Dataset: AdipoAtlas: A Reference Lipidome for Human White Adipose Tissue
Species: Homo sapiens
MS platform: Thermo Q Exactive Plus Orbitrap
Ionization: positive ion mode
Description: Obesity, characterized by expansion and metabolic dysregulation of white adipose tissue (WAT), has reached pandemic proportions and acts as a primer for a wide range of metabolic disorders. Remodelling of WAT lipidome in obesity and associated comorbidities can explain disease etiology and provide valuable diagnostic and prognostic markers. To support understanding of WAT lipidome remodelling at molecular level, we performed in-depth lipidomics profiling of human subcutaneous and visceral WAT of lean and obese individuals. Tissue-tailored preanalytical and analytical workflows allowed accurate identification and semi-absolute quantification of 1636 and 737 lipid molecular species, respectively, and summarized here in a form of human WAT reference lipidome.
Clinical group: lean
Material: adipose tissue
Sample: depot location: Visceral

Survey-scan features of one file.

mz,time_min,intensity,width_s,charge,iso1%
700.557,0.77,9.0e5,5,-,-
547.281,0.78,2.3e6,7,1,30
191.023,0.78,1.9e6,11,-,-
351.243,0.78,1.5e6,6,-,-
437.374,0.78,1.4e6,6,-,-
531.351,0.78,1.3e6,5,-,-
509.468,0.78,1.3e6,12,-,-
445.314,0.78,8.7e5,3,-,-
445.971,0.78,7.6e5,4,-,-
498.364,0.78,7.5e5,6,-,-
400.218,0.78,7.1e5,3,-,-
340.233,0.78,5.8e5,6,-,-
210.087,0.78,5.8e5,5,-,-
461.273,0.78,5.4e5,5,-,-
795.522,0.78,4.8e5,3,-,-
384.772,0.79,1.7e6,11,2,59
532.384,0.79,1.1e6,5,-,-
652.500,0.79,9.7e5,6,-,-
560.416,0.79,6.2e5,2,-,-
355.213,0.80,1.3e6,6,-,-
231.120,0.80,1.2e6,7,-,-
700.572,0.80,9.4e5,5,-,-
666.492,0.80,7.2e5,5,-,-
339.202,0.80,6.1e5,6,-,-
686.468,0.80,5.2e5,3,-,-
361.183,0.81,2.2e6,6,-,-
626.484,0.81,1.9e6,5,1,29
223.154,0.81,1.0e6,10,-,-
205.039,0.81,9.2e5,7,-,-
611.308,0.81,8.1e5,3,-,-
596.510,0.81,6.5e5,4,-,-
384.322,0.81,5.9e5,5,-,-
531.387,0.81,5.8e5,4,-,-
613.508,0.81,4.2e5,6,-,-
243.183,0.82,2.6e6,10,2,33
568.479,0.82,1.2e6,8,-,-
686.541,0.82,1.1e6,7,-,-
504.441,0.82,9.3e5,7,-,-
559.401,0.82,8.7e5,6,2,59
594.494,0.82,8.7e5,4,-,-
575.377,0.82,8.1e5,5,-,-
256.851,0.82,8.0e5,5,-,-
542.390,0.82,7.9e5,5,-,-
784.666,0.82,5.5e5,3,-,-
316.238,0.82,4.8e5,3,-,-
626.499,0.82,2.0e6,5,1,39
726.499,0.82,1.4e6,9,1,40
521.336,0.82,7.8e5,6,-,-
517.390,0.82,5.9e5,3,-,-
754.531,0.82,5.7e5,7,-,-
226.180,0.82,5.5e5,4,-,-
604.442,0.82,5.0e5,2,-,-
184.133,0.82,4.8e5,6,-,-
358.295,0.82,4.1e5,4,-,-
342.212,0.83,2.6e6,6,1,17
253.165,0.83,1.6e6,8,-,-
212.165,0.83,1.4e6,8,-,-
204.113,0.83,9.2e5,5,-,-
380.209,0.83,8.8e5,7,-,-
503.356,0.83,7.4e5,5,-,-
531.406,0.83,7.1e5,3,-,-
640.536,0.83,6.8e5,4,-,-
328.197,0.83,6.7e5,5,-,-
798.557,0.83,6.4e5,11,-,-
547.382,0.83,5.5e5,6,-,-
424.255,0.83,5.2e5,7,-,-
196.170,0.83,4.5e5,16,-,-
770.526,0.84,1.6e6,11,-,-
670.510,0.84,1.5e6,6,1,38
612.505,0.84,1.3e6,9,-,-
576.410,0.84,1.3e6,5,1,44
638.520,0.84,1.1e6,5,-,-
696.526,0.84,8.6e5,6,-,-
581.413,0.84,7.1e5,6,2,56
378.315,0.84,7.0e5,9,-,-
189.052,0.84,6.8e5,10,-,-
342.254,0.84,6.3e5,6,-,-
730.567,0.84,5.8e5,8,-,-
445.392,0.84,5.6e5,10,-,-
657.534,0.84,5.3e5,5,-,-
539.905,0.84,5.0e5,5,-,-
703.424,0.84,4.9e5,5,-,-
744.500,0.84,4.8e5,10,-,-
775.548,0.84,4.2e5,3,-,-
235.118,0.85,9.2e5,10,-,-
603.427,0.85,7.0e5,7,2,72
196.154,0.85,6.8e5,8,-,-
619.403,0.85,6.2e5,6,-,-
189.102,0.85,5.6e5,6,-,-
233.079,0.86,2.1e6,10,-,-
296.170,0.86,1.0e6,12,-,-
452.322,0.86,6.9e5,15,-,-
228.121,0.86,4.5e5,6,-,-
279.144,0.87,2.3e6,11,-,-
218.129,0.87,2.0e6,7,-,-
178.109,0.87,5.8e5,6,-,-
395.220,0.87,4.6e5,6,-,-
382.206,0.87,4.5e5,4,-,-
843.587,0.87,3.8e5,9,-,-
400.254,0.88,2.4e6,6,1,19
